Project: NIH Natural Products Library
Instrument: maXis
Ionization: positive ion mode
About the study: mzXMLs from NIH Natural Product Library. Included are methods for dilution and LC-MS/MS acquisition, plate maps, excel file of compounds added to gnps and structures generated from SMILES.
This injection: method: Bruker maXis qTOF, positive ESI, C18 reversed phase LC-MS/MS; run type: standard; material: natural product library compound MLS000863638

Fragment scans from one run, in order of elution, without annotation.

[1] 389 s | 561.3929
Peak m/z, height
139.9306, 36
169.0809, 36
171.0431, 37
192.0178, 53
228.0249, 49
230.9192, 41
233.0412, 44
288.8963, 33
325.1783, 52
359.1224, 42
371.1607, 35
375.1884, 60
376.1219, 33
477.4957, 36
511.5755, 33
538.2398, 55
559.1201, 37
561.3979, 999

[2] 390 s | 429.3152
Peak m/z, height
98.9862, 403
114.0884, 317
135.0000, 346
135.1157, 432
145.0958, 307
163.9062, 509
181.0587, 384
226.1623, 202
276.1082, 432
311.2941, 999
312.3052, 173
379.8211, 365
427.1806, 192
429.3209, 711

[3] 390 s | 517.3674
Peak m/z, height
115.0216, 42
143.0159, 101
228.1363, 48
243.0950, 41
244.0953, 39
260.7931, 42
280.9046, 42
303.1477, 85
327.2095, 44
341.0297, 47
343.2128, 39
380.3802, 50
432.1150, 89
432.1739, 160
432.2308, 48
434.7669, 44
435.4187, 46
517.3737, 999

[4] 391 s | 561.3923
Peak m/z, height
251.1640, 973
257.3141, 500
265.9481, 842
287.1401, 736
302.3477, 868
315.2811, 579
339.2348, 132
349.1749, 842
358.1502, 710
360.7917, 842
371.1594, 684
438.1432, 684
469.8766, 842
501.2567, 999
549.9718, 368
559.4547, 526

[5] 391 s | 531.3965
Peak m/z, height
105.0038, 543
123.1168, 378
148.9426, 427
151.1490, 349
235.1670, 320
260.1121, 349
302.8394, 427
367.0984, 349
377.9657, 340
423.1918, 340
445.3129, 388
473.3517, 398
488.8531, 999
492.1149, 359
515.3688, 349
528.6696, 407
529.3608, 359
529.3975, 427

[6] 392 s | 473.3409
Peak m/z, height
103.0733, 869
116.0507, 740
133.9801, 888
149.0255, 888
156.0778, 758
167.9109, 629
176.9451, 555
206.9739, 684
216.0625, 814
267.1183, 536
289.9839, 703
297.2034, 555
317.0191, 740
376.9416, 629
386.3235, 666
394.7285, 740
406.6764, 999
458.3393, 906

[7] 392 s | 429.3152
Peak m/z, height
135.1183, 56
157.0016, 65
169.0502, 61
192.8079, 49
203.0810, 41
255.0178, 77
268.2221, 62
294.1813, 52
302.9299, 51
311.2972, 119
340.2662, 51
345.1740, 45
352.2504, 87
379.1706, 32
406.1548, 48
412.6950, 42
426.2154, 46
429.3166, 999

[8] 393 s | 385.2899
Peak m/z, height
112.0885, 32
124.1084, 119
135.0813, 132
203.9754, 70
216.9876, 103
233.2727, 81
236.9930, 108
263.7168, 84
267.1150, 95
278.7044, 73
281.7630, 119
295.0969, 86
302.0956, 151
326.2746, 105
353.8360, 35
385.2944, 999

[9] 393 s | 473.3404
Peak m/z, height
112.9859, 182
116.9874, 166
147.1218, 198
179.8693, 171
205.0741, 144
227.1786, 112
239.9004, 166
255.2435, 150
311.2972, 251
317.1006, 139
326.1559, 187
338.3048, 230
371.1560, 134
423.1597, 139
460.2800, 176
468.0799, 139
471.3885, 171
473.3439, 999

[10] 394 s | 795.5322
Peak m/z, height
206.9281, 857
218.1123, 981
226.9537, 999
258.7628, 803
278.2129, 517
278.9437, 678
284.1031, 625
285.2247, 607
313.1752, 696
371.1593, 946
402.0019, 767
414.8082, 803
420.8455, 625
489.1839, 625
535.9531, 785
544.7991, 553
645.7407, 589
732.3018, 553

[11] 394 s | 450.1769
Peak m/z, height
198.9976, 253
217.0847, 270
224.9552, 299
242.0822, 471
243.0928, 999
244.0971, 637
251.1927, 247
270.1146, 293
270.1241, 580
285.1382, 534
286.1511, 316
303.1497, 321
304.1491, 477
332.1427, 258
385.1858, 276
405.1726, 327
432.1569, 402
433.1939, 299

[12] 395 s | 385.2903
Peak m/z, height
157.0912, 113
167.0298, 163
173.1189, 120
181.1848, 117
184.8872, 63
217.0640, 60
218.1415, 33
233.0840, 166
235.8757, 150
261.1436, 120
265.8443, 130
320.8647, 27
357.1529, 127
367.1634, 90
381.7751, 67
385.2915, 999

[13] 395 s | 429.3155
Peak m/z, height
96.0910, 378
97.9297, 279
135.1181, 324
139.1150, 99
173.1058, 369
182.0673, 360
182.9802, 45
232.9564, 297
284.8145, 396
311.2512, 405
311.2979, 396
312.3091, 108
343.2129, 315
367.1481, 306
379.1973, 261
385.1776, 216
412.4499, 45
429.3203, 999

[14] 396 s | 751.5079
Peak m/z, height
145.1056, 169
158.9602, 215
192.0815, 153
243.1262, 153
243.9337, 190
268.0849, 194
322.9572, 198
375.2081, 153
441.6707, 149
447.1588, 165
450.9124, 182
537.3900, 223
631.0613, 198
686.4487, 202
709.3743, 281
710.3920, 248
711.3826, 223
751.5123, 999

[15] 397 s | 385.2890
Peak m/z, height
177.0453, 494
182.2256, 55
185.0197, 450
216.9817, 395
221.0168, 593
261.0469, 505
262.7798, 252
269.8114, 132
302.1988, 318
341.2134, 209
359.0358, 450
385.2900, 999

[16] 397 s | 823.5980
Peak m/z, height
135.0093, 121
140.9685, 143
263.8650, 136
295.1989, 112
306.0759, 115
307.1680, 140
309.1793, 133
311.2528, 133
341.1104, 174
378.0468, 112
452.8497, 105
537.3962, 999
538.4006, 289
539.3814, 109
539.4244, 112
558.5322, 174
579.7316, 118
821.8829, 112

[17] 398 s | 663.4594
Peak m/z, height
213.1058, 34
247.2084, 39
311.2475, 34
341.2428, 40
382.7555, 43
385.3454, 38
481.2701, 40
486.8133, 48
487.8414, 34
537.4092, 52
552.6588, 34
599.2243, 39
618.3660, 34
655.9607, 36
658.8746, 41
661.2574, 37
661.4545, 44
663.4652, 999

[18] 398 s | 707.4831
Peak m/z, height
144.0788, 179
183.0622, 150
194.1170, 150
273.9365, 156
295.1100, 137
301.1376, 160
309.1828, 115
371.1648, 131
382.3039, 131
385.1813, 131
395.1826, 115
405.6529, 172
429.1164, 124
464.8123, 128
537.3828, 134
537.3953, 112
557.0892, 124
707.4908, 999

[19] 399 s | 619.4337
Peak m/z, height
108.9290, 38
186.9532, 37
207.9740, 39
217.1136, 33
226.0905, 34
235.0081, 43
240.9576, 88
241.9635, 33
264.9491, 36
331.0765, 37
411.1559, 31
437.2443, 91
439.2559, 33
463.2900, 42
503.2725, 31
553.4308, 37
572.3322, 33
619.4394, 999

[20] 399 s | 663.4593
Peak m/z, height
106.9501, 121
202.9076, 107
220.0680, 94
229.1744, 102
237.1089, 96
241.1438, 99
309.2141, 129
310.0582, 102
341.8386, 115
353.9101, 94
481.2679, 139
481.3000, 102
537.4090, 145
543.3681, 102
597.7877, 123
633.9789, 102
656.4550, 99
663.4667, 999

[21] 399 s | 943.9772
Peak m/z, height
220.9369, 239
246.0175, 190
265.0949, 200
365.1862, 283
367.2033, 219
415.9228, 210
425.2142, 999
426.1336, 234
426.2181, 673
427.2133, 351
457.1587, 229
537.3884, 400
538.3961, 224
538.4066, 390
541.3982, 229
756.8085, 200
771.4540, 195
890.6556, 253

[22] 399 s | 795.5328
Peak m/z, height
107.9611, 682
179.0717, 682
217.2221, 634
231.0675, 666
236.9925, 825
245.0725, 587
281.1213, 714
281.8760, 571
327.9333, 555
360.8822, 634
371.1591, 999
376.8673, 603
385.2241, 698
397.3338, 587
522.8643, 809
537.3858, 746
735.9402, 587
782.1933, 650

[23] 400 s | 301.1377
Peak m/z, height
139.0045, 536
212.2458, 999
215.8514, 53
222.1248, 389
244.0982, 620
284.1461, 263
299.1204, 168

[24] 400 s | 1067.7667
Peak m/z, height
263.2090, 179
292.8985, 204
299.2787, 204
313.1799, 529
370.8217, 233
425.2083, 247
439.0974, 184
494.1565, 238
509.8799, 209
535.5973, 223
539.3875, 184
553.3813, 999
553.4413, 179
554.3858, 344
554.7097, 170
555.4084, 213
600.1403, 228
716.9243, 194

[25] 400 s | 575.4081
Peak m/z, height
107.9673, 45
150.9336, 32
168.9386, 70
231.9457, 37
254.1757, 47
264.9783, 36
287.2444, 36
371.1609, 34
372.1682, 35
393.2107, 57
397.2108, 36
409.1517, 32
415.4769, 37
526.1964, 37
537.2890, 36
568.4534, 38
573.4659, 32
575.4131, 999

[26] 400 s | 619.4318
Peak m/z, height
128.9527, 75
148.9523, 69
155.9680, 71
170.8557, 78
182.9382, 95
211.0305, 88
216.9904, 99
240.9578, 86
242.9552, 76
253.1201, 69
418.2356, 78
537.3767, 71
537.4103, 118
538.3922, 69
582.7736, 136
612.0272, 73
617.8412, 97
619.4376, 999

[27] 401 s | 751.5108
Peak m/z, height
132.9841, 196
212.1683, 201
325.0383, 211
332.3742, 241
336.8523, 246
347.8296, 221
406.9605, 186
442.1849, 211
537.4047, 271
562.2682, 216
571.8038, 206
603.8565, 226
694.3436, 226
696.3860, 251
709.3950, 226
710.3871, 331
711.3730, 191
751.5125, 999

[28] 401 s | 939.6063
Peak m/z, height
257.9049, 150
281.1507, 150
282.1367, 154
325.3470, 158
327.1445, 195
360.8746, 173
365.2026, 222
371.1651, 165
396.8142, 207
422.3730, 161
425.2159, 999
426.2094, 470
428.2261, 154
537.3942, 387
538.3983, 240
574.6820, 173
597.7877, 173
765.2144, 184

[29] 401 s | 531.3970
Peak m/z, height
100.0365, 457
104.9976, 999
143.0271, 433
184.8843, 589
216.9816, 566
218.1383, 445
235.0051, 481
241.2087, 349
304.7158, 457
349.1709, 325
377.2731, 553
387.2228, 469
395.1864, 457
424.9539, 361
482.3966, 373
487.1776, 337
526.4520, 385
528.4038, 553

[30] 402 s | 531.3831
Peak m/z, height
105.0120, 42
117.1077, 51
157.0960, 38
158.9625, 42
203.9209, 42
252.9997, 47
299.8505, 43
305.1641, 37
312.2805, 43
349.1905, 48
354.8092, 44
398.3579, 40
402.2284, 40
407.9653, 38
454.0064, 50
528.2501, 49
529.3785, 58
531.3896, 999

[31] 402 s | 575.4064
Peak m/z, height
158.9675, 76
164.1203, 117
168.9359, 88
176.0033, 84
190.9107, 88
217.0109, 86
219.1270, 90
240.9605, 160
282.8659, 86
295.2671, 105
325.1926, 76
329.3079, 82
393.2169, 73
394.2136, 86
397.6987, 75
497.2183, 71
508.8062, 92
575.4142, 999

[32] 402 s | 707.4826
Peak m/z, height
224.8919, 98
240.1711, 78
265.9640, 69
269.1218, 69
275.0971, 109
309.2841, 80
343.2382, 82
371.1667, 76
537.4185, 85
539.3900, 76
555.8304, 82
562.8535, 105
591.1442, 98
636.3713, 85
636.7630, 69
689.3762, 74
704.4132, 82
707.4912, 999

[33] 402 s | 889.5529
Peak m/z, height
173.0584, 165
174.9382, 143
288.9368, 136
310.2193, 197
313.1887, 140
371.1782, 132
375.2963, 168
450.9075, 140
483.2493, 140
483.6606, 172
492.1851, 132
513.9550, 140
536.5556, 136
537.3924, 999
538.3962, 548
539.3804, 229
741.9291, 136
886.8461, 143

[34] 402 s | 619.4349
Peak m/z, height
128.9572, 265
167.1814, 230
170.9311, 259
240.9592, 251
241.1623, 293
242.9588, 342
247.0362, 280
277.0548, 342
329.1490, 259
359.9186, 238
389.2737, 280
399.3914, 238
429.2892, 321
492.4103, 238
532.1986, 265
538.4012, 321
617.1436, 321
619.4442, 999

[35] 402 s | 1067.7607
Peak m/z, height
149.0178, 309
198.9887, 341
242.0904, 366
313.1826, 731
314.1841, 577
374.1173, 292
425.2493, 341
468.0486, 333
489.1651, 390
527.0000, 300
538.3998, 471
553.3837, 999
554.3825, 593
555.3501, 284
565.1175, 374
675.4839, 309
729.0667, 333
853.6686, 366

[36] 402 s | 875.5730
Peak m/z, height
140.8290, 133
156.9538, 129
189.1249, 310
226.9546, 149
243.0513, 145
265.1499, 133
267.9770, 149
270.9796, 136
359.1336, 133
361.1765, 734
362.1739, 158
363.1800, 129
378.8364, 142
537.2584, 188
537.3939, 999
538.3985, 498
539.3900, 317
540.4167, 136

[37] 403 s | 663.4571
Peak m/z, height
163.0359, 120
184.8924, 172
203.1060, 129
226.9561, 150
237.7831, 113
266.9940, 116
311.2824, 104
314.9981, 101
319.2797, 123
392.8001, 101
454.7744, 150
473.1347, 101
486.8041, 150
529.1497, 113
537.3950, 120
584.5862, 113
648.9953, 123
663.4646, 999

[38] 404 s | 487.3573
Peak m/z, height
132.0814, 60
137.0870, 46
233.1507, 43
283.2511, 54
305.1565, 53
357.9203, 44
381.2150, 44
383.1644, 43
407.4747, 45
419.1683, 55
438.1138, 70
449.2779, 58
467.4549, 68
468.3590, 50
484.8303, 71
485.3245, 48
485.3782, 49
487.3620, 999

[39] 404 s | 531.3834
Peak m/z, height
105.0058, 112
123.1188, 100
161.0269, 105
234.8678, 102
241.9884, 105
250.8423, 117
309.7849, 102
311.2896, 112
383.1761, 105
409.1880, 95
417.2919, 92
441.2856, 122
444.3094, 125
482.3705, 110
483.4114, 107
513.9327, 95
517.2227, 155
531.3866, 999

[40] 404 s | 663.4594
Peak m/z, height
195.9124, 149
206.1154, 121
220.9340, 128
224.8861, 108
255.2271, 118
261.1177, 212
359.1527, 101
371.1822, 108
456.0403, 180
519.0258, 101
525.2655, 101
607.3979, 191
614.0774, 208
616.4915, 128
616.8276, 125
649.4825, 104
660.4489, 132
663.4667, 999

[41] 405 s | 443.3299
Peak m/z, height
129.0229, 128
141.0182, 106
144.9594, 138
145.0193, 111
216.9818, 106
223.0514, 100
241.7811, 114
259.2654, 136
261.1267, 301
265.0854, 111
269.0112, 106
344.7484, 103
369.2485, 130
373.0176, 98
381.3979, 119
385.1896, 141
441.3403, 122
443.3328, 999

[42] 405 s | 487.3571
Peak m/z, height
158.9627, 130
164.1996, 170
177.9550, 97
231.2129, 107
233.0323, 137
256.2617, 100
271.0848, 160
298.8316, 100
308.0815, 170
388.7521, 120
400.1997, 164
402.2768, 104
444.1168, 97
449.1854, 107
461.7367, 160
474.4913, 127
480.4843, 137
487.3602, 999

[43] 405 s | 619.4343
Peak m/z, height
168.2177, 81
182.9599, 77
202.9730, 75
235.0053, 68
240.9649, 75
242.9575, 68
312.8720, 111
367.3193, 81
385.1815, 98
409.1507, 79
449.8648, 104
538.3771, 75
538.4083, 75
579.3290, 93
603.2948, 81
606.9227, 72
617.3818, 73
619.4389, 999

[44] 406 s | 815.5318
Peak m/z, height
158.9627, 216
163.0056, 196
184.8872, 181
224.1377, 256
241.1255, 216
247.0646, 196
280.9848, 206
282.9432, 186
301.1654, 186
303.1928, 201
330.2516, 176
353.1396, 181
487.3274, 201
537.0958, 221
537.3921, 999
538.3948, 457
562.8306, 211
629.9667, 176

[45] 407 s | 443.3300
Peak m/z, height
140.0485, 679
189.9386, 283
325.3042, 905
326.3425, 791
331.1564, 829
333.8566, 452
357.2281, 302
384.2367, 565
385.1853, 999
386.1742, 829
398.1399, 490
398.1836, 829
440.4710, 302
441.3193, 641
441.4657, 377

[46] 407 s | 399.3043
Peak m/z, height
107.9612, 64
149.1152, 125
152.8151, 179
182.9438, 132
187.1593, 43
197.0731, 186
217.1009, 136
256.2139, 18
283.2644, 118
310.3089, 200
342.7484, 122
375.2196, 154
384.3187, 140
395.1947, 36
395.7250, 111
399.3085, 999

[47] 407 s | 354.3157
Peak m/z, height
99.0596, 975
181.9491, 755
279.0896, 999
342.1775, 975

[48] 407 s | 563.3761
Peak m/z, height
158.9677, 398
173.8135, 430
207.0624, 203
226.9534, 382
229.1656, 374
305.1609, 195
315.1857, 349
315.9034, 300
316.0307, 317
343.0100, 276
383.2620, 292
385.1658, 374
436.9525, 227
452.0033, 195
539.0070, 455
561.3721, 292
561.4051, 999
563.3816, 812

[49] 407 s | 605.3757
Peak m/z, height
140.1427, 377
187.0313, 422
195.9905, 400
211.0798, 577
234.9778, 488
323.1611, 488
367.2014, 422
367.8653, 377
385.1775, 400
401.2196, 355
453.1761, 322
507.3352, 322
537.4050, 999
538.3981, 422
563.1327, 366
570.8861, 411
601.3702, 344
603.4122, 533

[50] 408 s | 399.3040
Peak m/z, height
111.0435, 632
113.1359, 958
128.0480, 795
174.8962, 469
175.0225, 999
229.1714, 857
283.2645, 591
291.1130, 591
384.1350, 102
396.3585, 693
397.2029, 367

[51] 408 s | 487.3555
Peak m/z, height
179.0663, 646
195.0664, 158
220.8896, 548
270.0991, 463
270.1257, 414
343.2236, 366
385.1609, 366
401.1715, 305
401.2951, 439
419.2579, 439
429.3141, 317
432.1778, 999
440.2368, 451
449.1723, 500
456.8014, 500
485.1195, 536

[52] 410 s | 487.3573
Peak m/z, height
116.9550, 56
160.0688, 52
161.0574, 41
163.0844, 47
190.8808, 51
195.1028, 62
202.8653, 55
252.7311, 46
262.1771, 48
321.2427, 44
341.1769, 71
377.2925, 54
402.1891, 49
413.1313, 43
423.0979, 55
425.9069, 48
482.9744, 43
487.3615, 999

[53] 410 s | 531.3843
Peak m/z, height
140.1381, 112
143.0193, 161
144.0202, 135
158.9653, 122
231.0768, 197
253.1014, 187
253.9951, 99
308.3821, 118
346.0469, 148
385.1738, 99
386.1822, 102
439.8198, 128
443.8318, 148
449.1828, 197
453.1086, 122
515.7125, 125
517.6669, 95
531.3867, 999

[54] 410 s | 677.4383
Peak m/z, height
98.9881, 509
182.0968, 460
200.9450, 343
219.1392, 401
314.8541, 490
317.0507, 333
329.1242, 206
335.9985, 353
371.1634, 235
400.1720, 343
422.1487, 206
457.7936, 401
493.4495, 274
493.7281, 206
538.4067, 343
611.3192, 392
674.4094, 215
677.4392, 999

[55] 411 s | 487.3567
Peak m/z, height
157.0938, 121
175.0491, 100
186.0936, 97
191.1036, 97
200.1334, 126
219.1157, 92
225.9772, 113
231.9764, 92
243.8468, 74
255.2338, 105
265.0468, 84
269.7823, 89
303.1411, 108
353.1810, 103
360.2403, 116
417.2234, 100
469.2862, 82
487.3632, 999

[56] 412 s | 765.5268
Peak m/z, height
175.9562, 247
249.1506, 208
250.1782, 202
272.0887, 230
295.8460, 241
307.8617, 247
384.3034, 320
385.1857, 241
424.4379, 219
492.8707, 247
514.1998, 208
537.2300, 264
538.4670, 208
567.7950, 208
582.8755, 264
684.4013, 202
710.9110, 213
765.5378, 999

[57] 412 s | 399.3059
Peak m/z, height
95.0810, 109
103.9276, 109
129.9922, 53
135.8652, 11
147.0685, 51
149.1297, 66
182.2256, 11
186.9251, 115
190.0922, 29
201.9307, 80
227.0463, 64
230.0189, 53
241.0945, 97
283.2658, 97
311.2159, 77
335.1414, 55
399.3101, 999

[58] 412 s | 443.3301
Peak m/z, height
159.1182, 117
164.9271, 105
165.1496, 14
220.1271, 36
229.9978, 80
278.1360, 64
283.0234, 55
295.8936, 114
323.1932, 108
330.3202, 103
385.1930, 78
401.1238, 97
407.2171, 78
438.4931, 97
440.8594, 92
441.4321, 133
443.3326, 999

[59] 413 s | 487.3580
Peak m/z, height
102.0572, 228
113.9588, 269
164.0312, 269
175.0358, 210
187.0612, 175
195.2027, 275
200.0965, 117
203.0778, 228
203.1175, 228
227.1212, 134
235.0632, 199
260.1506, 175
385.3297, 158
391.0589, 140
396.8660, 140
428.2304, 123
439.7234, 169
487.3600, 999

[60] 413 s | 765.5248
Peak m/z, height
220.9873, 202
249.1618, 213
250.1776, 229
251.1889, 260
262.1060, 229
313.1747, 250
342.2952, 271
369.9142, 250
385.1872, 282
426.7942, 244
536.8327, 266
537.3978, 367
538.4015, 255
538.4122, 505
539.3812, 271
624.8118, 202
672.6733, 239
765.5295, 999

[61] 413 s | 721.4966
Peak m/z, height
164.9271, 118
212.8502, 111
216.9202, 121
255.9176, 142
313.1818, 167
349.0744, 102
373.6558, 99
419.2295, 118
449.1936, 139
474.1443, 105
492.7994, 102
513.0579, 155
515.2332, 118
523.2696, 118
686.4691, 124
719.4786, 108
719.8480, 148
721.5032, 999

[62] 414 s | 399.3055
Peak m/z, height
127.1106, 162
134.9446, 106
230.8951, 106
279.0629, 120
283.2679, 152
309.2668, 88
310.2967, 148
311.2861, 64
341.1509, 134
365.9932, 81
397.4768, 117
399.3056, 999

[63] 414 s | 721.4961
Peak m/z, height
107.9756, 126
175.0331, 92
217.1019, 100
258.9065, 103
363.8603, 74
371.1592, 105
377.1843, 95
380.0230, 80
383.0826, 134
385.1812, 82
391.6927, 105
418.0892, 110
526.2924, 90
537.3868, 167
538.7527, 98
715.8644, 74
718.0014, 113
721.5060, 999

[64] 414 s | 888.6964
Peak m/z, height
128.9550, 304
129.9877, 222
194.1114, 203
226.9538, 227
244.0641, 265
264.9330, 183
372.1761, 174
373.1058, 198
374.3040, 999
375.3034, 497
376.3108, 203
380.1665, 179
385.0367, 212
393.1397, 208
537.3959, 526
538.3941, 372
539.3904, 193
597.8122, 227

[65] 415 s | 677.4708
Peak m/z, height
162.9312, 74
179.0771, 86
185.8898, 90
190.9604, 90
331.1057, 84
349.1898, 68
370.2129, 94
386.1742, 70
421.7315, 80
537.3823, 70
537.4233, 104
538.3808, 84
615.9583, 80
651.3914, 80
664.2961, 65
666.7812, 82
675.7795, 88
677.4764, 999

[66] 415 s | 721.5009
Peak m/z, height
129.9900, 159
158.9627, 182
184.8844, 154
205.0966, 196
226.9520, 219
270.8423, 210
290.9706, 196
327.2672, 154
334.2786, 238
385.1812, 187
395.1116, 145
438.2640, 159
441.1479, 159
443.7687, 191
462.1131, 163
537.3962, 182
719.4637, 154
721.5045, 999

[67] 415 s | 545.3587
Peak m/z, height
123.1213, 320
160.0234, 320
220.9696, 235
233.0171, 202
252.8639, 327
270.8587, 340
331.1093, 353
380.2211, 209
399.8534, 196
432.1895, 196
463.1833, 189
487.2351, 215
500.3392, 261
509.1659, 261
514.3572, 189
543.1422, 176
543.5031, 261
545.3636, 999

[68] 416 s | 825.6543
Peak m/z, height
132.9866, 183
235.1243, 165
311.2457, 513
311.2689, 399
312.2652, 174
357.1190, 165
401.9056, 202
532.5620, 174
535.6714, 234
537.4022, 999
537.4879, 225
538.4229, 261
539.3702, 192
539.4059, 234
612.8256, 225
652.8094, 192
684.5048, 179
823.5446, 234

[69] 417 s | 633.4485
Peak m/z, height
134.9979, 109
163.0768, 74
172.9278, 79
184.8899, 77
190.9384, 87
226.8905, 129
226.9490, 168
231.0072, 104
234.9595, 84
247.0271, 74
248.9327, 121
285.1370, 109
359.1982, 79
386.1860, 84
537.3865, 77
552.6918, 104
588.6121, 77
633.4550, 999

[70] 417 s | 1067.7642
Peak m/z, height
115.0920, 188
227.0734, 304
235.9552, 203
260.8767, 227
263.1932, 222
265.9745, 261
313.1781, 483
314.1901, 309
315.1716, 183
351.0631, 304
484.3312, 217
513.7933, 203
537.3998, 198
553.3702, 999
554.3710, 574
555.2744, 314
694.7438, 208
698.8628, 198

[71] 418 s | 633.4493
Peak m/z, height
153.0192, 98
202.1824, 100
216.0591, 96
228.0368, 77
282.2740, 112
437.2392, 177
439.2385, 96
474.1526, 98
477.8697, 105
501.9115, 103
505.0465, 86
568.0311, 84
597.2378, 84
605.3539, 82
629.3967, 84
631.4384, 142
631.8807, 154
633.4518, 999

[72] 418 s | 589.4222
Peak m/z, height
113.0851, 82
158.9625, 69
232.1093, 93
284.8376, 64
293.8666, 93
311.1244, 84
362.7409, 80
369.3743, 84
370.2700, 82
377.9116, 82
385.1849, 128
393.2154, 82
442.3062, 91
451.1231, 71
454.3798, 68
482.1299, 116
499.3731, 68
589.4282, 999

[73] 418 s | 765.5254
Peak m/z, height
158.9675, 692
180.9810, 433
249.1460, 291
249.9225, 330
250.1743, 346
285.7991, 378
344.2198, 330
350.7607, 322
385.1967, 346
391.8344, 291
503.7770, 338
511.1074, 283
537.3878, 346
538.3994, 999
591.3572, 291
595.8912, 307
654.7884, 307
723.0335, 307

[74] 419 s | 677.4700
Peak m/z, height
134.9376, 207
149.1442, 213
181.0453, 224
200.8601, 224
226.9442, 240
229.1111, 235
345.0068, 284
353.1691, 235
382.3192, 224
387.1875, 349
414.8518, 257
534.8604, 213
537.3967, 573
576.4294, 240
589.4470, 251
631.4255, 202
651.3958, 207
677.4691, 999
